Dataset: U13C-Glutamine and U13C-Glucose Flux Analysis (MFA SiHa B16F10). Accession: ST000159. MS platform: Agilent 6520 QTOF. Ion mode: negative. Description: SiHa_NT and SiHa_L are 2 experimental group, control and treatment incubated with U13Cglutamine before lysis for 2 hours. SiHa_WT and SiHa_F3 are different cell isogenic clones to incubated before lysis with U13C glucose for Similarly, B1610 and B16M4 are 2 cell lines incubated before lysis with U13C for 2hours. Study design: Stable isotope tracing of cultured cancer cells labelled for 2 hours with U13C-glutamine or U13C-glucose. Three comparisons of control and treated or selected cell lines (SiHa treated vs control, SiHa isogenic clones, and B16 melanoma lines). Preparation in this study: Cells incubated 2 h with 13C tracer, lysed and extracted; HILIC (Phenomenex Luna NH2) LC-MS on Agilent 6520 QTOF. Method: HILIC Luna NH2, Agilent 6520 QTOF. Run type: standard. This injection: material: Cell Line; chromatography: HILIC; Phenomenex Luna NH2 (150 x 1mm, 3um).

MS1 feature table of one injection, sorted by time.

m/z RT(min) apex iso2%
997.021 14.23 7.2e2 -
983.001 14.25 1.4e3 -
287.912 14.25 1.2e3 -
266.151 14.25 8.8e2 -
414.253 14.25 7.6e2 -
194.905 14.26 9.1e2 -
266.154 14.26 8.7e2 -
404.232 14.26 8.6e2 -
306.075 14.28 1.3e3 -
134.971 14.28 7.8e2 -
294.892 14.30 1.3e3 -
152.931 14.30 8.8e2 -
457.292 14.30 8.7e2 -
463.274 14.30 8.1e2 -
489.288 14.30 8.1e2 -
138.939 14.30 7.9e2 -
235.112 14.30 7.3e2 -
247.042 14.31 1.5e3 -
193.054 14.31 1.0e3 -
391.277 14.31 8.7e2 -
956.975 14.33 1.3e3 -
157.123 14.33 1.2e3 -
475.303 14.33 1.0e3 -
405.159 14.35 1.5e3 -
156.947 14.36 1.7e3 -
450.293 14.36 7.8e2 -
352.857 14.38 1.3e3 -
255.235 14.38 1.0e3 -
122.968 14.38 1.0e3 -
581.367 14.38 9.7e2 -
311.901 14.38 8.8e2 -
463.285 14.38 7.7e2 -
274.057 14.40 7.9e2 -
314.031 14.41 1.1e3 -
208.070 14.41 9.2e2 -
176.981 14.41 7.5e2 -
331.272 14.41 7.2e2 -
448.273 14.43 1.0e3 -
361.193 14.43 8.9e2 -
277.125 14.43 8.3e2 -
177.041 14.45 1.3e3 -
459.312 14.45 1.1e3 -
122.973 14.45 8.7e2 -
461.295 14.46 1.2e3 -
390.253 14.46 8.8e2 -
465.289 14.46 7.3e2 -
337.908 14.46 7.2e2 -
449.295 14.48 1.5e3 -
59.020 14.48 1.3e3 -
325.029 14.48 1.3e3 -
275.113 14.48 1.2e3 -
150.941 14.48 1.2e3 -
404.238 14.48 9.9e2 -
253.028 14.48 8.1e2 -
198.963 14.48 7.6e2 -
607.391 14.48 7.6e2 -
247.055 14.50 1.5e3 -
285.108 14.50 1.1e3 -
196.911 14.50 1.1e3 -
274.889 14.50 1.1e3 -
306.084 14.51 1.7e3 -
405.166 14.51 1.7e3 -
155.953 14.51 1.6e3 -
157.132 14.51 1.3e3 -
352.862 14.51 1.3e3 -
287.919 14.51 1.2e3 -
235.188 14.51 8.4e2 -
211.083 14.51 8.3e2 -
370.870 14.53 1.4e3 -
214.921 14.53 1.4e3 -
233.052 14.53 1.1e3 -
457.296 14.53 8.4e2 -
312.907 14.53 8.4e2 -
304.174 14.53 7.3e2 -
293.892 14.55 1.4e3 -
432.268 14.55 1.4e3 -
152.938 14.55 1.1e3 -
193.061 14.55 9.3e2 -
982.000 14.55 8.0e2 -
283.270 14.56 9.5e2 -
318.151 14.58 8.6e2 -
266.153 14.58 7.9e2 -
325.021 14.61 1.1e3 -
607.381 14.61 9.6e2 -
156.947 14.63 1.7e3 -
174.058 14.63 1.5e3 -
475.299 14.63 1.1e3 -
274.883 14.63 1.1e3 -
391.270 14.63 8.4e2 -
441.131 14.63 7.4e2 -
235.113 14.63 7.3e2 -
264.006 14.65 8.8e2 -
461.290 14.66 1.4e3 -
141.016 14.66 9.0e2 -
366.882 14.68 1.0e3 -
193.057 14.68 9.3e2 -
192.070 14.70 9.2e2 -
268.900 14.70 9.1e2 -
983.005 14.70 9.0e2 -
146.030 14.70 8.1e2 -
